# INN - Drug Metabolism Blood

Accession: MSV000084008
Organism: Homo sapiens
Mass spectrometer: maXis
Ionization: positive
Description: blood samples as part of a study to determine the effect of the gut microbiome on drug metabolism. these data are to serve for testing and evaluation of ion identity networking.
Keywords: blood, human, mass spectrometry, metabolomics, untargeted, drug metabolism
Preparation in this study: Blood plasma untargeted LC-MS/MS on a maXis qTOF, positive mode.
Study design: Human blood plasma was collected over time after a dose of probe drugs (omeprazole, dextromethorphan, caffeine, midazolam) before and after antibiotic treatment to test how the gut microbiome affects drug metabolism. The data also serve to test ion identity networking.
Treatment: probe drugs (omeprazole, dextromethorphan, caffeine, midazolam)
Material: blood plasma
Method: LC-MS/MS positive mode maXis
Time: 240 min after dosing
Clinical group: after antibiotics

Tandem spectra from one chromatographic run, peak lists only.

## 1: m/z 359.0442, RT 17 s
s, over 20%: [359.045]
m, 5 to 20%: [315.052,301.034,269.048,255.038,199.990]
w, up to 5%: [341.037,311.048,304.046,297.038,287.057,262.929,257.049,253.052,240.093,237.025,232.970,230.920,227.005,216.933,210.008,204.020,203.034,197.971,160.029,154.992,136.021,132.005]

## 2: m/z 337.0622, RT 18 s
s, over 20%: [337.062]
m, 5 to 20%: [279.057,204.023,203.077]
w, up to 5%: [293.074,281.061,280.059,278.050,275.063,261.048,248.012,247.064,239.935,233.053,221.065,219.023,217.054,205.032,182.038,178.008,175.043,159.025,147.014,146.019,138.052,132.006,131.975,96.917]

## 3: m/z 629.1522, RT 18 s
s, over 20%: [337.062]
m, 5 to 20%: [629.156,338.064,315.079]

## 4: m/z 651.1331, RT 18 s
s, over 20%: [651.136,359.042,315.080]
m, 5 to 20%: [316.082]
w, up to 5%: [403.006,360.049,317.082]

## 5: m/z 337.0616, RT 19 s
s, over 20%: [337.062]
m, 5 to 20%: [279.056,204.024,203.078]
w, up to 5%: [293.069,291.052,286.097,280.057,247.066,235.067,233.054,219.034,217.060,206.873,205.031,204.077,190.012,189.065,182.043,175.044,160.032,146.017,139.046,138.049,132.001]

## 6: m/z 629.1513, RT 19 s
s, over 20%: [337.062]
m, 5 to 20%: [629.155,338.064,315.081]

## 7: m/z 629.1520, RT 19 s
s, over 20%: [337.061]
m, 5 to 20%: [629.154,338.064,315.080]

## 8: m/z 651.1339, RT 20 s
s, over 20%: [651.132,359.043,315.080]
m, 5 to 20%: [360.048,316.083]
w, up to 5%: [403.002]

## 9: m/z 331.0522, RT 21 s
s, over 20%: [331.053]
m, 5 to 20%: [305.064,287.055,269.042,243.068,225.054,199.082]
w, up to 5%: [328.100,310.910,306.081,270.036,226.058,221.071,209.018,207.040,200.025,195.963,185.029,142.014,128.004]

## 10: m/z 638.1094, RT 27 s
s, over 20%: [294.100,293.097,160.058]
m, 5 to 20%: [576.095,537.050,523.863,483.497,360.920,337.062,315.077,294.152,293.036,161.064]
w, up to 5%: [381.030,359.919]

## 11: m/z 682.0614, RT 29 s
s, over 20%: [315.080]
m, 5 to 20%: [680.066,679.051,676.076,647.885,647.091,622.031,589.912,560.054,550.504,527.517,523.062,523.025,518.917,504.995,496.935,390.980,355.011,337.060,316.079]

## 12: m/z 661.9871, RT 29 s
s, over 20%: [315.082]
m, 5 to 20%: [659.984,622.024,602.030,590.018,569.030,550.051,513.016,440.975,375.014,374.949,370.010,360.820,358.998,353.032,316.136,316.083,255.057,203.052,191.958,182.044,147.074]
w, up to 5%: [659.943,510.057]
